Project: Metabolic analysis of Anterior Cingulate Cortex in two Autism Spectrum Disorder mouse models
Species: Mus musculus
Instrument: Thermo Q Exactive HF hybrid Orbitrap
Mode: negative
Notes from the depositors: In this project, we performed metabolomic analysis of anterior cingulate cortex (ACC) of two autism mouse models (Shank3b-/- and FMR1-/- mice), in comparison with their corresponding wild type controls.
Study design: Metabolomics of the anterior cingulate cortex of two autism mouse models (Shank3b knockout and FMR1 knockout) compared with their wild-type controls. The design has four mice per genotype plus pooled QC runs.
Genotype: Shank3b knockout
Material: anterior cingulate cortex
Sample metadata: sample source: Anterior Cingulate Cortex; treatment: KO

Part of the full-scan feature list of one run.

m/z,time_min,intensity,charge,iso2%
317.780,11.89,2.6e5,-,-
213.150,11.89,1.5e5,-,-
239.130,11.90,5.7e5,1,-
249.150,11.91,1.3e5,-,-
333.208,11.91,3.5e5,1,-
271.192,11.91,1.9e5,-,-
315.197,11.92,3.4e5,1,-
233.119,11.92,1.4e5,-,-
187.134,11.93,1.6e5,-,-
116.953,11.93,1.5e5,-,-
115.944,11.94,3.4e5,-,-
309.172,11.94,2.1e5,1,-
115.916,11.94,1.7e5,-,-
229.181,11.95,1.8e5,-,-
197.023,11.95,2.0e5,-,-
260.861,11.96,3.9e5,-,-
115.898,11.97,3.9e5,-,-
119.925,11.97,2.0e5,-,-
349.203,11.97,1.7e5,-,-
259.865,11.97,1.4e5,-,-
327.219,11.97,1.2e5,-,-
128.950,11.97,1.9e5,-,-
506.198,11.98,8.4e5,1,8
377.201,11.98,6.6e5,1,-
118.927,11.98,3.6e5,-,-
270.208,11.98,2.9e5,-,-
196.027,11.98,1.8e5,-,-
299.777,11.98,1.3e5,-,-
410.223,11.98,1.2e5,-,-
350.053,11.98,1.1e5,-,-
239.034,11.98,1.0e5,-,-
749.499,11.98,9.5e4,1,-
203.946,11.98,9.2e5,-,-
115.943,11.98,4.0e5,1,-
116.951,11.98,2.0e5,-,-
601.330,11.98,2.0e5,1,-
115.917,11.98,1.7e5,-,-
160.972,11.98,1.2e5,-,-
115.923,11.99,4.4e5,-,-
420.252,11.99,3.9e5,1,-
116.931,11.99,2.4e5,-,-
222.023,11.99,2.1e5,-,-
223.019,11.99,1.8e5,-,-
279.128,11.99,1.2e5,-,-
205.943,12.00,2.6e5,-,-
131.945,12.00,4.6e5,-,-
308.041,12.00,1.9e5,-,-
261.861,12.00,1.2e5,-,-
242.851,12.01,2.7e5,1,-
115.945,12.01,3.5e5,-,-
116.907,12.01,1.8e5,-,-
116.953,12.01,1.6e5,-,-
314.785,12.01,1.3e5,-,-
160.901,12.01,1.1e5,-,-
245.176,12.02,2.0e5,-,-
162.935,12.03,2.1e5,-,-
162.940,12.03,1.3e5,-,-
283.192,12.03,2.7e5,-,-
344.881,12.03,1.3e5,-,-
161.936,12.04,1.0e6,-,-
264.034,12.04,5.1e5,-,-
278.050,12.04,1.4e5,-,-
160.899,12.04,1.2e5,-,-
325.149,12.05,4.5e5,1,-
510.092,12.06,1.5e5,-,-
1133.018,12.06,1.2e5,2,-
755.011,12.06,1.1e5,3,-
143.926,12.07,4.6e5,-,-
585.018,12.07,3.1e5,1,-
218.853,12.07,3.0e5,-,-
217.962,12.07,2.3e5,-,-
265.109,12.07,2.1e5,-,-
238.038,12.07,1.5e5,-,-
421.144,12.07,1.5e5,-,-
598.106,12.07,1.4e5,-,-
1133.270,12.07,1.3e5,-,-
157.945,12.07,1.2e5,-,-
755.178,12.07,1.0e5,3,-
111.297,12.08,6.8e5,-,-
511.089,12.08,5.6e5,1,-
485.092,12.08,5.0e5,1,-
555.096,12.08,3.5e5,1,-
135.895,12.08,3.0e5,-,-
111.300,12.08,2.9e5,-,-
499.177,12.08,2.8e5,1,-
249.117,12.08,2.6e5,-,-
562.127,12.08,2.0e5,1,-
599.104,12.08,1.8e5,1,-
498.180,12.08,1.8e5,-,-
111.548,12.08,1.8e5,-,-
554.099,12.08,1.7e5,-,-
252.929,12.08,1.6e5,-,-
457.205,12.08,1.5e5,-,-
446.020,12.08,1.2e5,-,-
587.192,12.08,1.0e5,-,-
375.219,12.08,9.9e4,-,-
136.892,12.09,8.4e5,-,-
611.015,12.09,2.4e5,1,-
132.901,12.09,1.4e5,-,-
137.892,12.09,1.2e5,-,-
141.929,12.10,8.1e5,-,-
241.182,12.10,4.6e5,1,-
140.931,12.10,1.8e5,-,-
245.955,12.10,1.7e5,-,-
202.950,12.10,1.5e5,-,-
258.865,12.10,1.3e5,-,-
543.298,12.10,5.1e5,1,-
334.084,12.10,3.9e5,-,-
297.048,12.10,3.5e5,1,-
274.877,12.10,1.9e5,-,-
116.906,12.11,2.0e5,-,-
413.249,12.11,1.8e5,-,-
287.039,12.11,1.5e5,-,-
309.172,12.11,4.7e5,1,-
239.127,12.11,2.3e5,-,-
246.951,12.11,1.0e5,-,-
214.860,12.12,5.2e5,-,-
333.087,12.12,2.7e5,-,-
331.250,12.12,2.6e5,-,-
776.361,12.12,1.7e5,2,-
321.058,12.12,1.5e5,-,-
335.081,12.12,1.1e5,-,-
343.884,12.12,1.1e5,-,-
316.780,12.13,7.0e5,-,-
1165.296,12.13,3.7e5,-,-
1165.044,12.13,2.1e5,2,-
289.032,12.13,1.4e5,-,-
932.234,12.13,1.3e5,-,-
144.924,12.13,1.1e5,-,-
776.695,12.13,1.1e5,3,-
932.035,12.13,1.0e5,-,-
215.166,12.13,1.9e5,-,-
319.065,12.13,1.9e5,-,-
287.224,12.14,8.2e5,1,-
283.102,12.14,3.2e5,-,-
1165.796,12.14,2.3e5,-,-
288.035,12.14,2.0e5,-,-
223.135,12.14,1.7e5,-,-
279.046,12.14,1.0e5,-,-
254.177,12.14,1.0e5,-,-
229.943,12.14,9.4e5,-,-
305.050,12.14,9.0e5,-,-
353.234,12.14,4.6e5,1,-
304.053,12.14,3.5e5,-,-
199.852,12.14,3.5e5,-,-
1164.795,12.14,1.2e5,-,-
332.043,12.14,1.2e5,-,-
309.038,12.14,1.2e5,-,-
307.042,12.15,7.1e5,-,-
331.046,12.15,1.1e5,-,-
235.122,12.15,1.0e5,-,-
228.947,12.17,2.7e5,-,-
381.265,12.17,1.3e5,-,-
351.219,12.18,3.3e5,-,-
116.907,12.18,1.7e5,-,-
244.955,12.19,1.0e6,-,-
115.924,12.19,3.8e5,-,-
231.939,12.20,2.3e5,-,-
150.024,12.20,1.7e5,-,-
148.028,12.20,1.4e5,-,-
454.228,12.20,1.0e5,-,-
322.196,12.20,1.0e5,-,-
160.939,12.20,2.8e5,-,-
169.124,12.20,1.3e5,-,-
224.028,12.21,6.5e5,-,-
225.026,12.21,5.4e5,-,-
218.959,12.21,4.8e5,1,-
242.962,12.21,2.3e5,-,-
213.150,12.21,1.6e5,-,-
257.974,12.21,1.6e5,-,-
209.119,12.21,1.4e5,-,-
129.022,12.21,1.1e5,-,-
227.166,12.21,1.1e5,-,-
240.059,12.22,3.8e5,-,-
241.057,12.22,3.0e5,-,-
194.031,12.22,2.1e5,-,-
377.201,12.22,1.4e5,-,-
202.039,12.22,1.0e5,-,-
258.971,12.22,2.3e5,-,-
274.062,12.22,1.4e5,-,-
259.050,12.22,1.3e5,-,-
203.035,12.22,1.3e5,-,-
208.922,12.23,2.0e5,-,-
211.135,12.23,1.9e5,-,-
323.154,12.23,1.1e5,-,-
133.010,12.24,2.2e5,-,-
221.032,12.24,1.2e5,-,-
245.067,12.24,1.2e5,-,-
370.261,12.24,1.1e5,-,-
247.059,12.24,2.2e5,-,-
844.029,12.24,1.6e5,-,-
990.624,12.24,1.2e5,-,-
290.070,12.24,1.1e5,-,-
116.934,12.24,9.9e4,-,-
841.633,12.25,2.1e5,-,-
1118.451,12.25,2.1e5,-,-
241.182,12.25,1.8e5,-,-
189.037,12.25,1.7e5,-,-
173.028,12.25,1.5e5,-,-
846.974,12.25,1.5e5,-,-
991.042,12.25,1.3e5,-,-
935.094,12.25,6.1e5,-,-
116.931,12.25,2.5e5,-,-
307.159,12.25,2.4e5,-,-
100.926,12.26,8.7e5,-,-
801.222,12.26,5.4e5,-,-
1051.980,12.26,5.4e5,1,-
937.921,12.26,5.2e5,-,-
986.396,12.26,5.2e5,-,-
990.217,12.26,5.2e5,-,-
885.772,12.26,4.5e5,-,-
1118.317,12.26,4.4e5,-,-
838.336,12.26,4.2e5,-,-
990.158,12.26,4.1e5,-,-
1202.191,12.26,4.1e5,-,-
1118.586,12.26,3.7e5,-,-
993.272,12.26,3.4e5,-,-
938.256,12.26,3.1e5,-,-
801.365,12.26,2.8e5,-,-
841.084,12.26,2.8e5,-,-
1125.841,12.26,2.6e5,-,-
267.014,12.26,2.6e5,-,-
1206.117,12.26,2.6e5,-,-
933.983,12.26,2.4e5,-,-
1295.055,12.26,2.0e5,-,-
764.620,12.26,2.0e5,-,-
941.251,12.26,1.9e5,-,-
935.645,12.26,1.8e5,-,-
1120.846,12.26,1.7e5,-,-
193.031,12.26,1.3e5,-,-
989.981,12.27,7.0e5,-,-
931.597,12.27,6.0e5,3,-
931.820,12.27,5.3e5,-,-
882.513,12.27,5.2e5,-,-
888.822,12.27,5.2e5,-,-
934.704,12.27,5.2e5,3,-
1122.246,12.27,5.0e5,-,-
798.606,12.27,4.6e5,-,-
1052.045,12.27,4.6e5,-,-
841.183,12.27,4.5e5,-,-
986.632,12.27,4.5e5,-,-
1048.360,12.27,4.3e5,-,-
993.389,12.27,4.1e5,-,-
798.559,12.27,3.8e5,-,-
1122.381,12.27,3.4e5,-,-
1051.667,12.27,3.4e5,2,-
935.261,12.27,3.3e5,-,-
1048.548,12.27,3.0e5,-,-
888.927,12.27,2.9e5,-,-
996.677,12.27,2.8e5,-,-
986.273,12.27,2.6e5,-,-
1206.402,12.27,2.6e5,-,-
1118.184,12.27,2.5e5,3,-
1198.342,12.27,2.5e5,-,-
1048.737,12.27,2.4e5,-,-
1402.807,12.27,2.2e5,-,-
1051.545,12.27,2.1e5,-,-
101.925,12.27,2.0e5,-,-
844.080,12.27,2.0e5,-,-
891.607,12.27,1.9e5,-,-
798.321,12.27,1.8e5,-,-
932.098,12.27,1.7e5,-,-
728.989,12.27,1.7e5,-,-
933.817,12.27,1.6e5,-,-
220.036,12.27,1.6e5,-,-
311.021,12.27,1.5e5,-,-
934.871,12.27,9.0e5,-,-
885.667,12.27,7.9e5,-,-
882.723,12.27,7.2e5,-,-
1051.918,12.27,6.8e5,-,-
989.804,12.27,6.6e5,-,-
990.040,12.27,6.0e5,-,-
1048.424,12.27,5.5e5,-,-
801.270,12.27,5.3e5,-,-
986.751,12.27,5.2e5,-,-
838.637,12.27,5.2e5,-,-
989.745,12.27,5.1e5,-,-
1051.855,12.27,5.1e5,-,-
1055.478,12.27,5.1e5,-,-
1052.106,12.27,4.9e5,-,-
986.457,12.27,4.8e5,-,-
937.979,12.27,4.8e5,-,-
935.149,12.27,4.6e5,-,-
938.089,12.27,4.5e5,-,-
1202.407,12.27,4.5e5,-,-
986.810,12.27,4.4e5,-,-
1055.288,12.27,4.3e5,-,-
1048.234,12.27,4.2e5,-,-
885.350,12.27,4.1e5,-,-
938.034,12.27,3.9e5,-,-
938.313,12.27,3.8e5,-,-
986.868,12.27,3.7e5,-,-
762.172,12.27,3.7e5,-,-
1125.909,12.27,3.6e5,-,-
798.463,12.27,3.5e5,-,-
1125.708,12.27,3.4e5,-,-
1206.332,12.27,3.4e5,-,-
885.404,12.27,3.4e5,-,-
885.930,12.27,3.3e5,-,-
801.078,12.27,3.2e5,-,-
801.127,12.27,3.2e5,-,-
801.174,12.27,3.2e5,-,-
844.280,12.27,3.1e5,-,-
882.934,12.27,3.1e5,-,-
1198.270,12.27,3.1e5,-,-
1125.975,12.27,2.9e5,-,-
938.200,12.27,2.7e5,-,-
1202.050,12.27,2.6e5,-,-
353.234,12.27,2.5e5,-,-
1121.778,12.27,2.5e5,3,-
1055.788,12.27,2.4e5,-,-
1129.769,12.27,2.4e5,-,-
764.803,12.27,2.4e5,-,-
1058.972,12.27,2.2e5,-,-
1198.128,12.27,2.2e5,-,-
883.040,12.27,2.2e5,-,-
986.927,12.27,2.0e5,-,-
800.984,12.27,1.8e5,3,-
152.020,12.27,1.8e5,-,-
1198.483,12.27,1.8e5,-,-
838.235,12.27,1.8e5,-,-
1294.669,12.27,1.7e5,-,-
996.618,12.27,1.7e5,-,-
1407.638,12.27,1.6e5,-,-
1407.389,12.27,1.6e5,-,-
882.671,12.28,8.7e5,-,-
885.614,12.28,7.7e5,-,-
989.922,12.28,7.6e5,-,-
888.664,12.28,7.4e5,-,-
885.561,12.28,7.4e5,-,-
931.764,12.28,6.9e5,-,-
885.508,12.28,6.8e5,-,-
934.759,12.28,6.6e5,-,-
990.099,12.28,6.2e5,-,-
882.776,12.28,6.1e5,-,-
993.329,12.28,6.0e5,-,-
989.864,12.28,5.8e5,-,-
838.437,12.28,5.8e5,-,-
1122.047,12.28,5.7e5,-,-
885.720,12.28,5.7e5,-,-
841.283,12.28,5.5e5,-,-
931.541,12.28,5.3e5,3,-
838.587,12.28,5.2e5,-,-
986.515,12.28,5.2e5,-,-
798.416,12.28,5.2e5,-,-
1051.792,12.28,5.2e5,-,-
931.652,12.28,5.1e5,-,-
882.881,12.28,5.0e5,-,-
838.487,12.28,5.0e5,-,-
885.455,12.28,5.0e5,-,-
986.692,12.28,4.9e5,-,-
1055.602,12.28,4.9e5,-,-
888.610,12.28,4.7e5,-,-
1048.297,12.28,4.6e5,-,-
841.333,12.28,4.6e5,-,-
841.433,12.28,4.6e5,-,-
838.286,12.28,4.5e5,-,-
844.229,12.28,4.5e5,-,-
844.129,12.28,4.5e5,-,-
1122.313,12.28,4.4e5,-,-
798.511,12.28,4.4e5,-,-
993.152,12.28,4.3e5,-,-
1202.264,12.28,4.0e5,-,-
838.538,12.28,3.9e5,-,-
841.484,12.28,3.9e5,-,-
888.768,12.28,3.9e5,-,-
841.133,12.28,3.9e5,-,-
992.153,12.28,3.7e5,-,-
1055.350,12.28,3.6e5,-,-
1202.336,12.28,3.6e5,-,-
990.276,12.28,3.5e5,-,-
844.179,12.28,3.5e5,-,-
888.715,12.28,3.4e5,-,-
888.506,12.28,3.4e5,-,-
932.041,12.28,3.4e5,-,-
882.459,12.28,3.2e5,-,-
843.980,12.28,3.2e5,-,-
1048.171,12.28,3.1e5,-,-
989.687,12.28,3.1e5,-,-
1048.107,12.28,3.1e5,2,-
838.739,12.28,3.1e5,-,-
1206.473,12.28,3.0e5,-,-
379.217,12.28,3.0e5,-,-
934.647,12.28,3.0e5,3,-
993.094,12.28,3.0e5,-,-
297.048,12.28,3.0e5,-,-
1055.164,12.28,2.9e5,2,-
1125.773,12.28,2.8e5,3,-
1118.117,12.28,2.7e5,-,-
1055.727,12.28,2.6e5,-,-
1202.122,12.28,2.5e5,2,-
888.557,12.28,2.5e5,-,-
764.848,12.28,2.5e5,-,-
1294.902,12.28,2.4e5,-,-
1402.894,12.28,2.3e5,-,-
1299.123,12.28,2.3e5,-,-
1299.049,12.28,2.1e5,-,-
991.333,12.28,2.1e5,-,-
931.428,12.28,2.0e5,1,-
803.884,12.28,2.0e5,-,-
